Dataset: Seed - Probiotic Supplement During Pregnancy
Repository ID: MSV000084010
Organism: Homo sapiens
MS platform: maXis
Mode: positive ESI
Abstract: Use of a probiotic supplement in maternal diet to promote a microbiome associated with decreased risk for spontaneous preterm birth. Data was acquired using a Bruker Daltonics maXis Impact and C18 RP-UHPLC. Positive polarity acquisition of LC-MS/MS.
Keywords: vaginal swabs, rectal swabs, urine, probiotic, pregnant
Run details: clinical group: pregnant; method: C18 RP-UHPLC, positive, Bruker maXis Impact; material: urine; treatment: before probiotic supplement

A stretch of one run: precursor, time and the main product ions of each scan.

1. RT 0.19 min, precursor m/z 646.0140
# Ion m/z	I(rel)
200.9654	6
233.0094	4
242.9934	12
261.0065	11
410.9298	6
428.9230	5
644.0069	100

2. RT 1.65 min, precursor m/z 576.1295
# Ion m/z	I(rel)
105.0335	9
174.0230	33
192.0339	44
210.0444	39
218.0127	83
228.0546	14
236.0237	100
237.0273	11
254.0341	88
255.0373	8
272.0449	16
309.0907	17
327.1019	42
328.1034	7
345.1125	23
353.0816	13
358.0608	7
371.0922	11
397.0707	94
398.0754	22
415.0813	81
416.0844	17

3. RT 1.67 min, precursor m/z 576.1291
# Ion m/z	I(rel)
105.0332	7
174.0230	39
192.0334	47
210.0444	36
218.0126	92
219.0154	11
228.0553	13
236.0233	100
237.0266	10
254.0342	88
255.0376	11
272.0450	14
309.0911	22
327.1017	45
328.1053	7
345.1128	22
353.0816	17
371.0922	8
397.0708	100
398.0732	22
415.0811	91
416.0841	17

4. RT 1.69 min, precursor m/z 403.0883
# Ion m/z	I(rel)
105.0342	16
106.0363	4
180.0407	3
198.0501	3
223.1420	9
224.0298	100
225.0340	11
282.0666	2
295.1017	8
296.1066	2
300.0804	2
339.0910	5
344.0672	2
383.0901	2

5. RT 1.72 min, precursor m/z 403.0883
# Ion m/z	I(rel)
105.0334	15
134.0609	2
180.0396	2
193.0854	5
223.0944	4
223.1418	7
224.0293	100
224.1446	2
225.0322	11
225.0753	2
295.1025	9
296.1099	3
339.0918	3
344.0695	3

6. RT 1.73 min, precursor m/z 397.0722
# Ion m/z	I(rel)
144.9954	7
165.0231	5
174.0232	100
175.0265	9
192.0337	95
193.0317	8
210.0443	88
214.0372	6
218.0131	60
228.0530	13
236.0247	54
237.0296	8
254.0324	38
272.0417	9
278.0410	13
310.0637	6

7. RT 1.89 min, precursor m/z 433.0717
# Ion m/z	I(rel)
131.0461	27
153.0288	3
163.0086	4
167.0735	7
181.0166	2
182.0966	100
183.0990	8
211.0027	26
212.0044	3
228.0331	4
229.0149	6
232.9849	3
243.1539	6
262.9940	3
281.0001	3

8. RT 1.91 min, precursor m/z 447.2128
# Ion m/z	I(rel)
90.0925	2
134.0594	2
167.0733	11
182.0964	100
183.1000	14
211.0993	7
226.1226	75
227.1255	14
271.1795	4

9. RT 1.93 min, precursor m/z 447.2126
# Ion m/z	I(rel)
90.0915	3
134.0594	2
167.0741	9
182.0968	100
183.1005	15
211.1008	7
226.1229	75
227.1266	17
271.1787	3

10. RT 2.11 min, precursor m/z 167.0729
# Ion m/z	I(rel)
85.0580	1
115.0523	1
139.0533	6
140.0510	8
141.0667	1
167.0728	100

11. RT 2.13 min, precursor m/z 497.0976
# Ion m/z	I(rel)
110.0721	6
129.0699	6
130.0507	10
158.0979	17
159.0995	7
169.0579	6
182.0977	16
183.0696	34
184.0719	15
198.0927	63
199.0949	65
200.0963	20
214.0873	16
226.9665	9
231.1139	22
232.1155	5
232.9859	46
233.9869	7
270.0703	10
287.1006	100
288.1022	13
309.0849	20

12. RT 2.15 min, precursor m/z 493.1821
# Ion m/z	I(rel)
183.0686	28
184.0730	3
198.0916	100
199.0949	16
